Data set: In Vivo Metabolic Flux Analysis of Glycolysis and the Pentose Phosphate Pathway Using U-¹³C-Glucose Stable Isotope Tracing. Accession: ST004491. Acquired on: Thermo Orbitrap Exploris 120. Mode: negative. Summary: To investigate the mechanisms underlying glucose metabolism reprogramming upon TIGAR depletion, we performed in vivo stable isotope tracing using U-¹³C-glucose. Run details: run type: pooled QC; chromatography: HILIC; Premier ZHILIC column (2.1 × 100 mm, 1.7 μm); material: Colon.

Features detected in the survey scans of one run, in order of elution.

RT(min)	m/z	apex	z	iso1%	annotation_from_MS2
0.37	305.248	1.9e8	1	22
0.37	283.264	7.1e7	1	21
0.37	329.249	5.5e7	1	23
0.37	295.264	2.2e6	1	21
0.37	229.196	2.0e6	1	21
0.37	381.174	9.7e5	-	-
0.37	224.027	7.8e5	-	-
0.37	293.249	6.4e5	-	-
0.37	381.337	5.9e5	-	-
0.37	327.233	2.0e8	1	24	FA 22:6, C22H32O2 [M-H]-
0.37	269.249	2.5e6	1	18
0.37	191.180	1.3e6	-	-
0.37	155.027	1.2e6	-	-
0.37	205.196	9.9e5	-	-
0.37	363.252	5.8e5	-	-
0.37	177.165	5.0e5	-	-
0.38	281.248	3.7e8	1	20
0.38	265.148	5.2e6	1	12
0.38	201.071	2.2e6	-	-
0.38	385.236	5.0e5	-	-
0.38	291.233	4.6e5	-	-
0.39	303.233	3.1e8	1	22	C20H32O2 [M-H]-
0.39	202.079	7.1e6	1	9
0.39	301.217	6.9e6	1	23
0.39	311.169	5.7e6	1	20	C17H27O3S-
0.39	259.243	4.9e6	1	19
0.39	335.110	1.5e6	-	-
0.39	184.984	1.2e6	-	-
0.39	325.275	8.2e5	-	-
0.39	342.247	7.0e5	-	-
0.39	379.225	4.8e5	-	-
0.39	358.242	4.4e5	-	-
0.39	279.233	3.5e8	1	20
0.39	203.087	4.9e6	-	-
0.39	267.233	4.3e6	1	21
0.39	297.153	2.9e6	-	-	C16H25O3S-
0.39	390.268	1.7e6	1	29
0.39	249.150	1.1e6	-	-
0.39	347.259	9.2e5	-	-
0.39	299.202	7.5e5	-	-
0.40	255.233	2.1e8	1	18
0.40	253.217	6.0e7	1	19
0.40	277.217	1.7e7	1	20
0.40	241.217	6.3e6	1	18
0.40	388.253	2.3e6	1	22
0.40	299.026	1.5e6	-	-
0.40	272.231	1.2e6	-	-
0.40	307.191	1.1e6	-	-
0.40	379.158	8.8e5	-	-
0.41	362.237	2.5e6	1	21
0.41	251.202	2.0e6	1	20
0.41	386.237	1.6e6	1	18
0.41	249.186	1.3e6	-	-
0.41	343.228	8.4e5	-	-
0.41	345.243	6.8e5	-	-
0.42	227.202	1.9e7	1	16
0.42	239.202	5.7e5	-	-
0.42	317.212	4.7e5	-	-
0.42	225.186	3.5e6	1	20
0.42	171.139	3.3e6	-	-
0.42	321.243	1.6e6	-	-
0.42	213.186	8.1e5	-	-
0.42	337.237	5.0e5	-	-
0.43	295.228	5.7e6	1	20
0.43	271.228	4.8e6	-	-	C16H31O3-
0.43	319.228	4.4e6	1	24
0.43	299.259	4.3e6	1	21
0.43	297.243	3.6e6	1	21
0.43	223.170	2.6e6	1	16
0.43	377.070	1.5e6	-	-
0.43	293.212	1.4e6	1	23
0.43	285.243	5.0e5	1	27
0.43	195.139	5.0e5	-	-
0.44	199.170	3.6e6	1	14
0.44	269.212	3.0e6	1	21
0.44	361.236	5.7e5	-	-
0.44	249.153	1.1e6	-	-
0.44	269.131	1.0e6	1	21
0.45	197.155	1.0e6	1	14
0.46	279.197	3.1e6	1	19
0.46	185.155	7.2e5	-	-
0.46	267.196	5.8e5	-	-
0.46	281.212	5.5e5	-	-
0.46	248.133	9.5e5	1	15
0.46	275.144	4.3e5	-	-
0.47	241.073	3.1e6	1	13
0.47	375.290	1.5e6	1	30
0.47	311.223	6.6e5	-	-
0.48	215.002	1.7e6	-	-	C8H7O5S-
0.48	199.007	7.1e5	-	-
0.48	243.196	5.7e5	1	17
0.49	171.139	2.4e6	1	12
0.49	241.181	2.0e6	1	17
0.49	225.008	1.4e6	-	-
0.49	293.176	3.8e6	1	19
0.49	236.105	1.5e6	1	13
0.49	221.155	7.7e5	1	18
0.49	313.238	6.9e5	1	22
0.49	309.171	4.6e5	1	22
0.50	239.165	2.2e6	1	16
